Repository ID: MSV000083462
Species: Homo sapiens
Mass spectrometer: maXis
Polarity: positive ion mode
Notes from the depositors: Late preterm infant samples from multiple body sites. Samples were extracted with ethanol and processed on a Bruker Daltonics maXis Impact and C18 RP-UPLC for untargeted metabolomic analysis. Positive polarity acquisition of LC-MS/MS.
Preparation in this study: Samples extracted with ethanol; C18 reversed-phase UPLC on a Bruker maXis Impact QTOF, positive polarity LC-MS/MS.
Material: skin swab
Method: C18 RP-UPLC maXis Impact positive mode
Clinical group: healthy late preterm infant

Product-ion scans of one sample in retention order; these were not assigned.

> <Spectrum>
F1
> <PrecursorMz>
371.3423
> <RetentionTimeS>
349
# MZ	norm. int.
149.0668	4
179.0123	2
215.0265	3
247.0964	4
268.2754	100
269.2756	18
270.2809	3
369.2751	3

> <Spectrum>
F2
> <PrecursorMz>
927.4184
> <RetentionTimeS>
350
# MZ	norm. int.
145.1050	1
181.1069	1
247.1611	1
305.2024	1
323.2061	1
365.2268	3
366.2285	1
425.2059	1
425.2514	3
426.2487	1
485.2346	1
485.2728	1
486.2761	1
567.2844	1
627.3011	2
687.3169	1
747.3453	4
748.3440	1
807.3712	8
808.3842	3
809.3856	1
867.3953	24
868.3987	10
869.4036	4
870.4044	1
924.0375	1
925.4068	1
927.4173	100

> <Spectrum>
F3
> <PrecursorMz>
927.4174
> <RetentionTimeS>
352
# MZ	norm. int.
169.1086	1
181.1083	1
187.1183	1
207.1227	1
221.1411	1
247.1595	1
305.2026	3
306.2073	1
365.2242	3
366.2284	1
383.2380	1
425.2446	2
426.2509	1
567.2813	1
627.3002	1
687.3234	2
688.3392	1
747.3453	3
748.3518	2
807.3747	7
808.3793	4
809.3826	1
867.2445	1
867.3931	24
868.3970	11
869.4016	4
870.4019	1
927.4177	100

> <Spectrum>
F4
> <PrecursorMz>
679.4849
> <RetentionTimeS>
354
# MZ	norm. int.
301.0878	1
335.2223	2
337.1165	15
338.1207	3
351.1927	2
363.1349	3
365.1500	29
365.2444	2
366.1533	8
367.1570	2
367.2213	1
381.1544	2
382.1425	1
385.1781	1
385.2110	2
437.1708	1
437.2103	2
438.2129	1
677.3593	1
677.4628	4
679.4853	100

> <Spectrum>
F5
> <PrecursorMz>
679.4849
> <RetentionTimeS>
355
# MZ	norm. int.
135.0910	1
163.0823	1
285.0896	1
321.2139	1
335.2348	1
337.1183	12
338.1185	3
341.2080	1
351.1805	1
363.1346	5
364.1342	1
365.1500	27
365.2416	1
366.1554	6
367.1728	2
367.2219	3
369.2047	1
371.2142	1
381.1475	4
385.2039	1
387.1909	1
677.4637	2
679.4847	100

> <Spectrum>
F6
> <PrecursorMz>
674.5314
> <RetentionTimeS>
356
# MZ	norm. int.
117.0945	33
163.0801	16
175.1400	22
333.2183	12
335.2327	22
337.1187	100
338.1184	14
357.2162	12
359.2285	14
363.1348	30
365.1531	93
365.2098	12
381.1472	27

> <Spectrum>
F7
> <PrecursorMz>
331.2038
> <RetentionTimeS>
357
# MZ	norm. int.
105.0367	24
106.0403	2
149.0651	100
150.0687	10
179.0094	2
197.0193	3
215.0310	5

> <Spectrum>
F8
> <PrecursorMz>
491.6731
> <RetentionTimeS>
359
# MZ	norm. int.
105.0367	29
106.0402	2
149.0651	52
150.0685	5
179.0085	3
197.0202	6
215.0307	9
267.0641	6
273.0880	2
285.0753	8
334.1087	100
335.1118	13
336.1059	2
345.0781	4
371.0946	12
372.0974	2
389.1055	9
390.1092	2
475.1242	29
476.1273	8

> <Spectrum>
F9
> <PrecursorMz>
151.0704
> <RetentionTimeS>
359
# MZ	norm. int.
77.0407	19
95.0519	30
96.0558	3
105.0384	100
106.0415	15
149.0651	18

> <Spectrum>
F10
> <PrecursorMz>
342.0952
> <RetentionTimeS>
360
# MZ	norm. int.
77.0410	5
95.0521	7
105.0370	100
106.0402	7
149.0651	68
150.0690	8
150.9892	18
151.9922	2
153.9991	2
163.0823	5
169.0003	10
177.0067	5
194.9816	4
195.0174	12
210.9973	2
212.9921	18
214.9936	3
220.9973	3
231.0031	6
233.0033	3
239.0088	18
240.0120	3
257.0213	3
265.0183	5
267.0222	3
283.0370	19
284.0428	3
285.0405	3

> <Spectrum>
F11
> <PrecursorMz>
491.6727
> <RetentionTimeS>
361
# MZ	norm. int.
105.0366	29
106.0402	2
149.0649	52
150.0682	5
179.0085	3
197.0197	6
215.0307	10
267.0641	6
273.0874	3
285.0749	8
334.1085	100
335.1115	12
336.1064	2
345.0779	3
371.0942	11
372.0975	2
389.1048	9
475.1240	27
476.1276	8

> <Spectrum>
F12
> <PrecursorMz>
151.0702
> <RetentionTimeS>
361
# MZ	norm. int.
77.0407	20
78.0436	2
95.0519	31
96.0557	4
105.0384	100
106.0413	15
149.0647	16

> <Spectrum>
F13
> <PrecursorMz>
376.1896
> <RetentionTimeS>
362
# MZ	norm. int.
105.0367	19
149.0648	100
150.0686	11

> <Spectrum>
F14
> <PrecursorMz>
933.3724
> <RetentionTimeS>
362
# MZ	norm. int.
469.0649	8
619.2467	100
620.2498	34
621.2483	11
622.2494	2
637.2574	10
638.2605	4

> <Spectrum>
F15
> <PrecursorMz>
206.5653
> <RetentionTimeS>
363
# MZ	norm. int.
56.9683	10
77.0396	24
105.0364	98
117.0043	9
150.9890	17
160.9966	21
179.0079	68
197.0206	100
198.0250	12

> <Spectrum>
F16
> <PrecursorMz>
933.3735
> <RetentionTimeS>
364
# MZ	norm. int.
373.2418	4
469.0644	8
619.2473	100
620.2504	35
621.2495	11
622.2505	2
637.2577	12
638.2616	3
669.3544	6
670.3577	2

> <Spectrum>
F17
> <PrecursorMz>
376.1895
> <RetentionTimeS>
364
# MZ	norm. int.
105.0367	18
149.0650	100
150.0685	10

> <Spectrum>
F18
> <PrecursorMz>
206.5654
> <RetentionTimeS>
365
# MZ	norm. int.
77.0405	10
95.0527	15
105.0381	100
106.0384	6
117.0047	5
148.0956	6
150.9905	12
160.9980	23
165.9991	8
168.9981	11
179.0087	58
197.0210	62
199.0563	5

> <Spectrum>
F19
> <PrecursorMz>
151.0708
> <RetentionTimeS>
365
# MZ	norm. int.
77.0408	17
95.0519	29
96.0560	3
105.0386	100
106.0416	15
149.0654	17

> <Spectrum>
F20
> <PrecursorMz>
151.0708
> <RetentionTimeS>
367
# MZ	norm. int.
77.0407	20
78.0440	2
95.0522	33
96.0554	3
105.0387	100
106.0423	15
149.0653	19

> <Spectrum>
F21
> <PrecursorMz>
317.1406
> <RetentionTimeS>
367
# MZ	norm. int.
105.0370	31
106.0405	3
149.0653	100
150.0686	10

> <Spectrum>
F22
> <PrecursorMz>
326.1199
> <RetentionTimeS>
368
# MZ	norm. int.
105.0373	75
106.0386	5
149.0655	100
150.0650	10
199.0534	9
201.0570	3
207.0605	4
225.0673	13
226.0720	3
303.0786	5

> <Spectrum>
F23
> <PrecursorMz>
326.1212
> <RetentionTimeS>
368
# MZ	norm. int.
95.0518	9
105.0379	75
149.0652	100
150.0694	12
181.0429	3
199.0515	14
225.0703	5
251.0813	4
303.0836	8

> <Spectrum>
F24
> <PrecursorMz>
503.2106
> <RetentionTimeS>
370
# MZ	norm. int.
105.0375	15
149.0655	100
150.0685	11
193.0957	4
282.0939	3

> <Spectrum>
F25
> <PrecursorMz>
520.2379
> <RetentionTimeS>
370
# MZ	norm. int.
99.0484	2
105.0365	14
149.0656	100
150.0678	10
184.0815	3
193.0948	7
271.0832	2
285.0792	2
333.1065	3
334.1092	15
337.1425	4
371.0949	2
475.1236	6
493.1340	3

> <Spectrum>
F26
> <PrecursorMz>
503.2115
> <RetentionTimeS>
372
# MZ	norm. int.
99.0472	4
105.0362	13
149.0653	100
150.0688	12
163.0812	2
193.0952	4
215.0276	2
282.0954	6
285.0770	3
337.1414	2
501.3471	6

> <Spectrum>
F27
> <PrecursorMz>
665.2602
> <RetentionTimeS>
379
# MZ	norm. int.
337.1183	69
338.1220	13
351.1343	100
352.1381	22
353.1377	3
371.2275	4
373.2431	2

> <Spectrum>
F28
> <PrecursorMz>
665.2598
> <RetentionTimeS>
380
# MZ	norm. int.
337.1180	74
338.1216	15
351.1344	100
352.1376	21
353.1402	2

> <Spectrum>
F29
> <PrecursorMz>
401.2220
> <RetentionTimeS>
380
# MZ	norm. int.
149.0658	32
150.0655	7
197.0212	7
215.0309	17
271.0848	7
285.0730	5
289.0921	8
345.1562	41
346.1589	8
355.2249	6
401.2219	100

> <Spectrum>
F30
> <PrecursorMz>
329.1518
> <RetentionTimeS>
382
# MZ	norm. int.
105.0359	27
106.0419	2
119.0537	29
149.0651	100
150.0691	5
163.0825	54
164.0854	4

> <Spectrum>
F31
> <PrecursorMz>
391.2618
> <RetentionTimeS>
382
# MZ	norm. int.
105.0375	10
149.0663	13
163.0810	9
197.0208	6
215.0317	11
351.2007	5
389.2464	5
391.2604	100

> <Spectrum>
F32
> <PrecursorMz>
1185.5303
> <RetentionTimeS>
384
# MZ	norm. int.
105.0741	2
259.1647	2
409.2697	2
649.3644	2
945.4541	2
1005.4574	2
1065.4879	6
1066.4955	2
1125.5090	13
1126.5131	9
1127.5266	6
1128.5215	2
1185.5356	100

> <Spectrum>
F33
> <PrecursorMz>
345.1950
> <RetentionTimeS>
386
# MZ	norm. int.
105.0372	54
106.0450	5
119.0530	6
149.0680	12
150.0667	4
158.9848	4
163.0823	50
164.0875	7
215.0529	9
233.0628	14
289.1301	42
290.1339	7
345.1937	100

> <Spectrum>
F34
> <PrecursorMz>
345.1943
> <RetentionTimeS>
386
# MZ	norm. int.
105.0376	64
119.0535	8
149.0636	16
163.0807	62
164.0885	6
172.9541	5
197.0209	5
215.0570	7
233.0669	15
289.1294	50
345.1938	100

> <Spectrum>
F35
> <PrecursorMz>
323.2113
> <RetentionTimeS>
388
# MZ	norm. int.
109.0093	10
137.0052	100
155.0163	11
156.9978	2
197.0204	4
211.0816	2
215.0317	3

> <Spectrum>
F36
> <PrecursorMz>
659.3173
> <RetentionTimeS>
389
# MZ	norm. int.
89.0612	2
289.1274	5
291.1111	5
337.1180	20
338.1227	4
345.1933	100
346.1980	12
347.1740	21
348.1797	2
351.1389	4
365.1416	2
369.2129	3

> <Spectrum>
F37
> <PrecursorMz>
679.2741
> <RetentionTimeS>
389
# MZ	norm. int.
133.0902	2
149.0626	2
337.1185	61
338.1212	16
351.1339	13
352.1382	6
363.1934	2
365.1514	100
366.1550	21
367.1571	3
369.2138	2
676.4466	3
677.4323	4

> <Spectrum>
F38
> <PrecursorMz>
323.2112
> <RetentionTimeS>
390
# MZ	norm. int.
98.9861	15
105.0389	3
109.0078	11
110.9879	15
137.0045	100
138.0085	8
138.9838	43
155.0135	14
156.9956	69
175.0043	3
190.9696	4
211.0845	4
213.0620	4
215.0307	5

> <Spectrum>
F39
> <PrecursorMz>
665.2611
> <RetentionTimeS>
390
# MZ	norm. int.
218.1517	3
235.0457	3
291.1091	10
337.1175	100
338.1248	20
345.1971	9
347.1715	43
348.1794	22
349.1955	4
351.1353	86
352.1401	24
353.1498	7
353.2088	4
371.2225	3
389.2427	3
663.4515	27

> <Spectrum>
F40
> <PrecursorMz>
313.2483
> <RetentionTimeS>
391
# MZ	norm. int.
105.0369	41
106.0409	2
125.0658	2
149.0659	100
150.0685	9
313.2477	10

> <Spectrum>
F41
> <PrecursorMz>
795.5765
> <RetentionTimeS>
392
# MZ	norm. int.
365.1471	2
793.5113	1
795.5746	100

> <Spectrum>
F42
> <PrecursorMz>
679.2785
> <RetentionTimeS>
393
# MZ	norm. int.
335.2023	4
335.2303	2
337.1185	100
338.1225	21
339.1253	3
353.2166	3
365.1513	61
366.1552	16
367.1587	2

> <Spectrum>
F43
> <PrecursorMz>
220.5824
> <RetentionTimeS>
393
# MZ	norm. int.
77.0410	7
95.0527	12
105.0374	61
106.0381	4
132.9788	6
149.9937	3
150.9901	15
160.9970	7
169.0046	7
171.0052	3
179.0111	25
180.0121	3
197.0207	52
198.0245	5
215.0332	100
216.0354	6

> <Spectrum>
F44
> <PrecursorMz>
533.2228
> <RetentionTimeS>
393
# MZ	norm. int.
105.0374	65
106.0402	6
149.0655	9
163.0820	58
164.0851	6
179.0073	3
197.0204	6
215.0316	9
301.1212	2
359.0973	6
362.1424	91
363.1452	13
364.1397	3
399.1276	10
400.1291	3
503.1581	100
504.1608	30
505.1642	6
507.1519	2
521.1693	11
522.1722	4

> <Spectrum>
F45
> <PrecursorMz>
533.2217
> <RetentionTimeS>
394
# MZ	norm. int.
105.0371	77
106.0400	6
149.0662	6
160.9967	3
163.0820	65
164.0864	7
179.0096	4
197.0202	8
215.0319	17
255.0637	3
341.0829	3
359.0945	6
362.1423	72
363.1457	11
364.1375	2
381.1154	2
399.1280	10
400.1317	3
503.1575	100
504.1608	28
505.1631	7
506.1654	2
507.1524	3
521.1685	12
522.1744	3
531.3888	4

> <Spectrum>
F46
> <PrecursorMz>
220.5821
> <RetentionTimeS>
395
# MZ	norm. int.
56.9683	8
77.0410	8
95.0535	9
105.0377	100
106.0419	10
117.0069	6
148.9910	6
150.9922	30
154.9819	5
160.9976	14
169.0007	14
171.0012	5
179.0108	47
197.0187	74
199.0038	5
202.0235	6
212.9954	5
215.0318	97
216.0362	9

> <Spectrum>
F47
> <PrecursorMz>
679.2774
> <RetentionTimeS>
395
# MZ	norm. int.
337.1185	100
338.1217	20
339.1259	3
365.1509	60
366.1545	13

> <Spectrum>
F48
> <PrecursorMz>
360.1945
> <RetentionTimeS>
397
# MZ	norm. int.
105.0370	100
106.0399	7
163.0821	88
164.0848	12
197.0189	6
215.0327	10
358.2776	4

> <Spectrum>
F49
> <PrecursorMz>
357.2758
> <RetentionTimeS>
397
# MZ	norm. int.
105.0372	78
106.0385	4
149.0659	3
163.0809	100
164.0829	4
197.0208	4
357.2750	32

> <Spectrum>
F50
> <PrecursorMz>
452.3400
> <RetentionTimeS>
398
# MZ	norm. int.
89.0626	6
101.1003	9
105.0378	3
107.0735	6
111.0486	13
113.0618	3
145.1276	28
146.1317	4
149.0646	6
155.0767	100
156.0801	11
157.0919	23
158.0960	4
163.0831	7
163.1395	43
164.1431	4
173.0873	16
199.1059	3
217.1164	17
255.1630	5
256.1700	3
261.1457	10
273.1807	4
313.1754	4
317.2071	24
318.2108	4
331.1639	5
449.2742	6

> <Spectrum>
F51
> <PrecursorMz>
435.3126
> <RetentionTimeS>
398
# MZ	norm. int.
89.0634	15
101.0969	6
105.0370	11
107.0764	4
111.0473	8
113.0639	5
127.0810	4
129.0631	4
137.0596	3
145.1290	13
155.0761	100
156.0815	7
157.0912	21
158.0940	3
163.0783	6
163.1394	14
173.0881	15
180.9955	3
201.1189	3
215.0330	4
217.1122	6
261.1451	7
317.2092	8
405.1793	8
